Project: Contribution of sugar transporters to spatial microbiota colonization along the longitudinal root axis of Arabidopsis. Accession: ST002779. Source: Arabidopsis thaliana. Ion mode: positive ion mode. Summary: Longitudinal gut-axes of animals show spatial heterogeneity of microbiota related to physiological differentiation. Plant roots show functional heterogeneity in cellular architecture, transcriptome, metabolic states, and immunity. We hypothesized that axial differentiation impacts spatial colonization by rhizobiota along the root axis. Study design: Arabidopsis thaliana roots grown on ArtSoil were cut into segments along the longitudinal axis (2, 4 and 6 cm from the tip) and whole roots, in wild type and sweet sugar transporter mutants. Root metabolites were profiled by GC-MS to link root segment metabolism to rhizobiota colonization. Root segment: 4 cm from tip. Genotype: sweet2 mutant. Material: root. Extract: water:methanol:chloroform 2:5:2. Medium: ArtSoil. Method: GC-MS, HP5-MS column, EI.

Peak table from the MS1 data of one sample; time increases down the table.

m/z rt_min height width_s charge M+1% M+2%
84.0 19.10 1.3e3 2 - - -
172.1 19.10 3.5e3 2 - - -
319.1 19.10 1.4e3 2 1 34 -
361.2 19.10 7.2e3 2 1 27 20
169.0 19.10 2.3e3 2 1 20 -
243.0 19.10 2.0e3 2 - - -
200.0 19.10 1.6e3 2 - - -
289.0 19.11 1.2e3 2 - - -
129.0 19.11 2.5e3 4 - - -
271.0 19.11 2.0e3 2 - - -
189.0 19.11 1.2e3 3 - - -
206.0 19.12 2.3e3 2 - - -
209.0 19.13 7.9e3 2 1 18 -
324.9 19.13 7.6e3 2 - - -
265.0 19.13 7.6e3 2 1 29 -
279.0 19.13 6.1e3 2 - - -
433.1 19.13 3.3e3 2 1 19 -
219.0 19.13 2.1e3 3 - - -
87.0 19.13 1.9e3 2 - - -
462.9 19.13 1.7e3 2 1 41 -
487.0 19.13 1.6e3 2 - - -
235.0 19.13 1.3e3 2 - - -
205.0 19.13 7.2e3 2 - - -
399.0 19.13 5.8e3 2 1 41 -
461.0 19.13 4.4e3 2 1 44 -
417.0 19.13 4.4e3 2 1 29 13
339.0 19.13 4.3e3 2 - - -
475.0 19.13 4.2e3 1 1 49 -
489.1 19.13 4.1e3 2 1 49 30
577.2 19.13 4.0e3 2 1 56 -
145.1 19.13 3.9e3 2 - - -
325.9 19.13 3.2e3 1 - - -
193.0 19.13 3.1e3 2 - - -
459.0 19.13 2.8e3 2 1 43 -
280.1 19.13 2.7e3 2 - - -
248.9 19.13 2.3e3 2 1 29 -
384.9 19.13 2.0e3 2 1 39 -
251.0 19.13 2.0e3 2 - - -
340.0 19.13 1.9e3 2 - - -
191.9 19.13 1.8e3 3 - - -
536.0 19.13 1.7e3 1 - - -
579.2 19.13 1.7e3 2 1 44 -
72.0 19.13 1.6e3 5 - - -
473.0 19.13 1.6e3 2 - - -
150.0 19.13 1.6e3 4 - - -
162.9 19.13 1.4e3 3 - - -
477.0 19.13 1.4e3 2 1 40 18
533.1 19.13 1.4e3 2 1 49 -
285.0 19.13 1.4e3 1 1 23 -
518.9 19.13 1.2e3 1 1 51 -
413.0 19.13 2.7e3 2 1 45 -
535.0 19.13 2.4e3 2 - - -
353.0 19.13 1.7e3 2 - - -
322.9 19.13 1.6e3 1 - - -
204.0 19.26 3.4e3 2 - - -
71.1 19.33 3.0e3 3 - - -
85.0 19.33 2.6e3 2 - - -
99.0 19.33 1.4e3 2 - - -
239.1 19.33 1.4e3 2 1 22 -
371.3 19.34 5.0e3 2 1 29 -
361.2 19.46 1.6e3 2 - - -
221.0 19.51 3.3e3 2 1 23 21
345.1 19.51 1.2e3 2 - - -
295.0 19.51 1.2e3 2 - - -
186.0 19.51 6.6e3 2 1 22 13
218.1 19.51 2.4e3 2 - - -
246.0 19.51 2.1e3 1 - - -
232.0 19.51 1.2e3 2 - - -
132.0 19.58 2.1e3 2 - - -
397.3 19.58 2.1e3 1 1 35 -
117.0 19.59 3.5e3 3 - - -
145.0 19.59 1.6e3 2 - - -
204.1 19.66 3.7e3 2 - - -
129.0 19.77 4.8e3 2 - - -
201.1 19.77 1.2e3 2 - - -
155.0 19.96 9.8e3 2 - - -
321.2 19.96 7.7e3 2 1 30 28
215.1 19.96 7.3e3 2 - - -
306.1 19.96 5.1e3 2 - - -
246.1 19.96 4.8e3 2 - - -
232.1 19.96 4.3e3 2 - - -
101.0 19.96 4.1e3 2 - - -
81.0 19.96 3.8e3 2 - - -
87.0 19.96 3.5e3 2 - - -
173.0 19.96 3.3e3 2 1 19 -
115.0 19.96 3.1e3 3 - - -
102.0 19.96 2.9e3 2 - - -
156.0 19.96 2.8e3 2 - - -
463.1 19.96 2.6e3 2 - - -
109.0 19.96 2.6e3 2 - - -
277.1 19.96 1.5e3 2 - - -
234.0 19.96 1.5e3 2 - - -
225.0 19.96 1.3e3 2 - - -
143.0 19.96 9.6e3 2 1 17 -
259.1 19.96 9.2e3 2 1 26 11
305.1 19.96 9.0e3 2 - - -
291.1 19.96 8.9e3 2 1 32 -
203.0 19.96 8.8e3 2 - - -
145.0 19.96 8.2e3 2 - - -
345.1 19.96 7.9e3 2 1 38 -
206.1 19.96 7.6e3 2 - - -
450.2 19.96 6.0e3 2 - - -
347.1 19.96 5.9e3 2 - - -
177.0 19.96 5.1e3 2 - - -
247.1 19.96 4.9e3 2 1 25 -
233.1 19.96 4.9e3 2 - - -
190.1 19.96 4.7e3 2 - - -
241.1 19.96 4.4e3 2 - - -
435.2 19.96 4.2e3 2 - - -
293.1 19.96 3.9e3 2 - - -
183.0 19.96 3.7e3 2 - - -
227.1 19.96 3.7e3 2 - - -
255.0 19.96 3.6e3 2 - - -
199.0 19.96 3.6e3 1 1 23 -
142.0 19.96 3.4e3 2 - - -
459.0 19.96 3.4e3 2 - - -
89.0 19.96 3.2e3 2 - - -
116.0 19.96 3.2e3 2 - - -
317.1 19.96 3.1e3 2 - - -
113.0 19.96 2.9e3 2 - - -
340.0 19.96 2.8e3 2 - - -
307.1 19.96 2.8e3 2 - - -
141.0 19.96 2.8e3 2 - - -
161.0 19.96 2.7e3 2 - - -
153.0 19.96 2.5e3 1 - - -
348.1 19.96 2.5e3 2 - - -
201.1 19.96 2.3e3 2 - - -
436.2 19.96 2.2e3 2 - - -
251.0 19.96 2.2e3 2 - - -
270.0 19.96 2.1e3 3 - - -
487.1 19.96 1.8e3 2 1 42 -
235.0 19.96 1.8e3 2 - - -
151.0 19.96 1.8e3 3 - - -
181.0 19.96 1.7e3 2 - - -
202.0 19.96 1.7e3 2 - - -
304.2 19.96 1.7e3 2 - - -
187.0 19.96 1.5e3 2 - - -
563.1 19.96 1.5e3 2 - - -
275.0 19.96 1.4e3 2 - - -
185.0 19.96 1.3e3 2 - - -
308.1 19.96 1.3e3 1 - - -
99.0 19.96 1.3e3 3 - - -
383.0 19.96 1.3e3 2 1 37 -
299.0 19.96 1.2e3 2 - - -
335.1 19.96 1.2e3 2 1 33 -
325.0 19.96 1.0e4 2 1 33 -
265.0 19.96 1.0e4 2 1 31 -
279.0 19.96 8.5e3 2 - - -
399.0 19.96 7.1e3 2 1 42 -
339.0 19.96 6.9e3 2 - - -
417.1 19.96 5.3e3 2 1 22 14
461.0 19.96 5.1e3 2 1 46 -
403.0 19.96 5.0e3 2 1 26 26
359.1 19.96 4.8e3 2 - - -
163.0 19.96 4.2e3 2 1 20 -
577.2 19.96 4.0e3 2 1 59 -
535.0 19.96 3.5e3 2 1 46 -
280.1 19.96 3.5e3 2 - - -
413.1 19.96 3.4e3 2 1 44 -
175.0 19.96 2.6e3 2 - - -
303.1 19.96 2.4e3 2 - - -
263.0 19.96 2.2e3 2 - - -
318.1 19.96 2.1e3 2 - - -
491.0 19.96 2.1e3 2 1 32 18
285.0 19.96 2.0e3 2 - - -
473.0 19.96 2.0e3 2 - - -
460.0 19.96 1.9e3 1 - - -
579.2 19.96 1.8e3 1 1 41 24
373.1 19.96 1.7e3 2 - - -
349.1 19.96 1.6e3 2 - - -
139.0 19.96 1.6e3 2 - - -
256.0 19.96 1.5e3 2 - - -
167.0 19.96 1.5e3 2 - - -
464.1 19.96 1.5e3 2 - - -
178.9 19.96 1.5e3 2 - - -
178.0 19.96 1.4e3 2 - - -
427.1 19.96 1.3e3 1 - - -
374.1 19.96 1.2e3 2 - - -
154.0 19.96 1.2e3 2 - - -
537.0 19.96 1.2e3 2 1 45 -
489.1 19.97 5.6e3 2 1 44 -
475.0 19.97 4.6e3 2 1 46 -
248.9 19.97 2.7e3 2 - - -
384.9 19.97 2.7e3 2 1 33 -
353.0 19.97 2.6e3 2 - - -
289.1 19.97 2.3e3 2 1 31 -
477.0 19.97 2.0e3 2 1 31 -
533.0 19.97 2.0e3 2 1 38 -
242.1 19.97 1.9e3 2 - - -
443.1 19.97 1.6e3 2 1 38 -
127.9 19.97 1.5e3 3 - - -
294.2 19.97 1.4e3 2 - - -
87.9 19.97 1.3e3 2 - - -
228.1 19.97 1.2e3 2 - - -
164.9 19.97 1.3e3 5 - - -
197.0 19.98 2.7e3 2 - - -
71.1 20.01 3.8e3 2 - - -
95.0 20.01 3.0e3 2 - - -
145.0 20.01 2.9e3 2 - - -
247.1 20.01 2.5e3 2 - - -
